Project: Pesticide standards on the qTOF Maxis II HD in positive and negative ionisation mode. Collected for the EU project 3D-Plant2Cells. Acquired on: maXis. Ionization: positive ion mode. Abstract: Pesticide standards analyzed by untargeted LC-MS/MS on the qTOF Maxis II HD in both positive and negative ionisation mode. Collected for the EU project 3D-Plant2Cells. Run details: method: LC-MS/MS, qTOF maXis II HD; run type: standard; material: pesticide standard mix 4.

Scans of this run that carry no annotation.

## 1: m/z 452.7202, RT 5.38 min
TOP, >70% at m/z 135.045.
MID, 10-30% at m/z 107.049, 199.087, 293.132, 412.176.
LOW, <10% at m/z 90.047, 105.041, 108.055, 113.070, 118.041, 136.049, 138.067, 173.080, 181.064, 189.103, 197.059, 247.102, 263.116, 264.125, 274.108, 276.125, 290.131, 291.115, 292.117, 294.133, 318.126, 346.127, 371.156, 385.157, 396.658, 397.159, 413.182, 414.197, 427.171, 428.173, 434.151.

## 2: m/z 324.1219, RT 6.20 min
TOP, >70% at m/z 324.122.
HIGH, 30-70% at m/z 242.060.
MID, 10-30% at m/z 91.055, 96.044, 148.113, 243.062, 262.066.
LOW, <10% at m/z 82.949, 95.042, 97.048, 106.063, 115.052, 115.965, 116.051, 119.048, 121.039, 121.088, 130.034, 133.092, 135.076, 145.022, 173.019, 173.095, 174.029, 185.063, 205.199, 208.898, 219.750, 263.069, 282.985.

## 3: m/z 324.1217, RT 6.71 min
TOP, >70% at m/z 324.121.
MID, 10-30% at m/z 242.063.
LOW, <10% at m/z 78.032, 80.040, 91.053, 96.043, 98.054, 121.086, 129.068, 148.114, 174.984, 184.118, 186.063, 228.900, 262.067.

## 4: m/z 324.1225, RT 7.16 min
TOP, >70% at m/z 324.121.
MID, 10-30% at m/z 96.047.
LOW, <10% at m/z 90.973, 92.062, 97.046, 106.072, 115.052, 118.067, 125.064, 127.954, 185.059, 186.063, 187.066, 242.063, 244.070.

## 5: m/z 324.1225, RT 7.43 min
TOP, >70% at m/z 324.123.
MID, 10-30% at m/z 96.045.
LOW, <10% at m/z 73.073, 97.050, 129.069, 135.004, 199.117, 214.111, 228.890, 229.111, 254.143.

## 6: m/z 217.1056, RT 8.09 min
TOP, >70% at m/z 217.105.
MID, 10-30% at m/z 125.061.
LOW, <10% at m/z 77.037, 83.049, 84.960, 90.952, 92.904, 98.972, 100.016, 100.996, 104.986, 105.047, 107.050, 125.169, 128.008, 129.013, 131.971, 135.009, 148.068, 149.013, 153.940, 154.935, 166.972, 167.026, 185.034, 194.939, 195.017, 195.938, 204.003, 212.955.

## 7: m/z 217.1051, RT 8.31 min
TOP, >70% at m/z 217.106.
MID, 10-30% at m/z 100.996, 125.062, 128.007, 129.015.
LOW, <10% at m/z 79.055, 107.049, 108.958, 127.057, 130.997, 132.050, 133.033, 148.064, 149.014, 150.929, 150.976, 154.988, 160.944, 177.008, 182.948, 189.053, 194.944, 202.971.
